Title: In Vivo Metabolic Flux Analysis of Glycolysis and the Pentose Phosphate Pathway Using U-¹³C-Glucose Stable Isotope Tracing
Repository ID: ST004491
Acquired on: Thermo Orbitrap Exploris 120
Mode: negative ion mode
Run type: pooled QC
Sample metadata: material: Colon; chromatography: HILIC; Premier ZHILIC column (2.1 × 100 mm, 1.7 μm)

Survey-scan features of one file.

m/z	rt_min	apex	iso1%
141.017	0.03	4.1e5	-
116.929	0.04	1.9e6	-
85.004	0.05	2.9e5	-
117.929	0.06	2.2e5	-
154.947	0.08	6.9e5	-
85.004	0.10	3.2e5	-
116.929	0.11	1.8e6	-
154.947	0.11	6.5e5	-
117.929	0.12	2.1e5	-
172.958	0.13	5.1e5	-
85.004	0.14	2.6e5	-
119.947	0.14	2.1e5	-
134.895	0.16	2.1e5	-
154.947	0.19	6.5e5	-
172.958	0.19	5.2e5	-
85.004	0.19	2.7e5	-
141.017	0.20	4.6e5	-
134.895	0.20	2.4e5	-
116.929	0.21	1.7e6	-
73.030	0.21	4.3e5	-
117.929	0.21	2.1e5	-
154.947	0.22	6.7e5	-
85.004	0.23	3.4e5	-
201.026	0.24	7.2e5	-
73.030	0.24	4.4e5	-
116.929	0.26	1.7e6	-
134.895	0.26	2.2e5	-
172.958	0.27	5.3e5	-
73.030	0.27	4.0e5	-
168.989	0.27	5.3e5	-
236.992	0.27	3.6e5	-
117.929	0.27	2.1e5	-
154.947	0.29	6.8e5	-
85.004	0.29	2.9e5	-
172.958	0.31	5.0e5	-
141.017	0.31	4.2e5	-
154.947	0.32	6.4e5	-
201.026	0.32	7.6e5	-
91.022	0.33	1.6e6	-
661.439	0.33	1.6e6	44
564.344	0.33	1.3e6	37
407.295	0.33	1.1e6	29
655.421	0.33	5.6e5	42
773.588	0.33	5.1e5	62
409.311	0.33	4.5e5	-
580.339	0.33	3.9e5	-
675.521	0.33	3.2e5	-
915.599	0.33	2.9e5	50
555.384	0.33	2.0e5	-
443.247	0.34	1.7e6	20
194.906	0.34	1.1e6	-
457.226	0.34	1.1e6	-
585.329	0.34	7.1e5	-
573.208	0.34	5.9e5	-
534.263	0.34	5.2e5	-
388.155	0.34	4.7e5	-
463.012	0.34	4.2e5	-
445.369	0.34	4.1e5	-
283.110	0.34	3.2e5	-
465.009	0.34	2.9e5	-
469.251	0.34	2.9e5	-
120.032	0.34	2.7e5	-
555.286	0.34	2.7e5	-
241.057	0.34	2.3e5	-
513.323	0.34	2.0e5	-
447.064	0.34	1.6e6	30
413.291	0.34	1.6e6	23
429.195	0.34	1.6e6	-
96.168	0.34	1.5e6	-
461.291	0.34	1.2e6	-
723.593	0.34	1.1e6	42
917.427	0.34	8.8e5	73
543.296	0.34	8.0e5	-
96.279	0.34	8.0e5	-
967.438	0.34	7.1e5	-
459.231	0.34	5.1e5	-
298.130	0.34	4.5e5	-
357.014	0.34	3.8e5	-
393.278	0.34	3.3e5	-
166.040	0.34	3.3e5	-
285.222	0.34	3.2e5	-
441.322	0.34	2.9e5	-
433.215	0.34	2.7e5	-
101.061	0.34	2.6e5	-
567.286	0.34	2.5e5	-
479.356	0.34	2.4e5	-
80.917	0.34	2.2e5	-
477.358	0.34	2.1e5	-
269.139	0.34	2.0e5	-
434.266	0.34	1.7e6	-
225.008	0.34	1.4e6	-
149.010	0.34	1.4e6	-
415.306	0.34	1.1e6	40
301.166	0.34	9.2e5	-
313.079	0.34	8.4e5	-
433.141	0.34	5.7e5	-
463.306	0.34	4.0e5	-
90.946	0.34	3.9e5	-
85.004	0.34	3.7e5	-
470.258	0.34	3.7e5	-
93.501	0.34	3.7e5	-
375.242	0.34	3.5e5	-
96.392	0.34	3.1e5	-
96.391	0.34	2.9e5	-
121.321	0.34	2.6e5	-
93.725	0.34	2.4e5	-
815.487	0.35	1.4e6	50
365.342	0.35	1.1e6	-
767.486	0.35	1.0e6	-
410.221	0.35	7.7e5	-
325.311	0.35	4.6e5	-
390.240	0.35	4.2e5	-
795.518	0.35	2.0e6	-
791.487	0.35	1.5e6	46
250.145	0.35	1.1e6	-
339.327	0.35	1.0e6	-
361.311	0.35	9.5e5	-
680.501	0.35	8.7e5	-
611.525	0.35	8.2e5	-
892.606	0.35	7.9e5	-
824.582	0.35	7.0e5	-
481.299	0.35	6.6e5	-
299.044	0.35	5.2e5	-
233.155	0.36	1.9e6	-
838.560	0.36	1.8e6	-
656.501	0.36	1.8e6	49
702.485	0.36	1.2e6	-
319.264	0.36	9.1e5	-
168.989	0.36	7.9e5	-
890.592	0.36	6.7e5	-
74.991	0.36	4.2e5	-
337.311	0.36	2.0e6	-
297.280	0.36	1.7e6	-
240.059	0.36	8.4e5	-
381.337	0.37	1.9e6	-
771.518	0.37	1.6e6	73
773.532	0.37	1.5e6	-
812.545	0.37	9.6e5	-
298.047	0.37	9.5e5	-
797.532	0.37	8.9e5	-
745.502	0.37	1.5e6	-
339.290	0.37	1.4e6	-
367.322	0.37	1.2e6	-
654.485	0.37	1.0e6	-
815.563	0.37	8.2e5	-
678.485	0.37	6.1e5	-
267.114	0.38	1.6e6	-
818.590	0.38	1.6e6	-
293.248	0.38	1.3e6	-
70.312	0.38	1.2e6	-
353.306	0.38	1.2e6	-
70.312	0.38	5.4e5	-
229.196	0.38	2.1e6	-
738.508	0.38	1.5e6	-
764.523	0.38	1.1e6	-
75.809	0.38	8.1e5	-
249.150	0.38	1.5e6	-
325.275	0.38	1.1e6	-
788.545	0.38	1.0e6	-
791.563	0.38	9.8e5	-
556.268	0.38	9.7e5	-
311.259	0.39	1.6e6	-
434.237	0.39	1.3e6	-
519.321	0.39	1.2e6	-
606.948	0.39	1.2e6	-
788.523	0.39	1.1e6	-
291.233	0.39	1.0e6	-
390.268	0.39	2.0e6	-
297.153	0.39	1.7e6	-
361.236	0.39	1.6e6	-
451.283	0.39	1.5e6	-
191.181	0.39	1.4e6	-
762.507	0.39	1.3e6	-
299.202	0.39	1.1e6	-
347.259	0.39	1.0e6	-
335.111	0.40	1.7e6	-
386.237	0.40	1.7e6	-
242.221	0.40	1.7e6	-
557.457	0.40	1.6e6	-
790.560	0.40	1.5e6	-
423.252	0.40	1.5e6	-
300.263	0.40	1.0e6	-
307.192	0.40	1.2e6	-
323.259	0.40	9.2e5	-
331.257	0.40	5.5e5	-
517.305	0.41	8.0e5	-
149.061	0.41	7.0e5	-
298.247	0.41	1.5e6	-
239.202	0.41	1.0e6	-
385.236	0.41	1.0e6	-
815.564	0.41	7.8e5	-
447.251	0.41	7.5e5	-
483.311	0.41	4.9e5	-
234.984	0.42	1.9e6	-
343.228	0.42	1.2e6	-
337.236	0.42	1.1e6	-
454.304	0.42	1.1e6	-
379.226	0.42	9.7e5	-
265.217	0.42	7.4e5	-
306.244	0.42	6.6e5	-
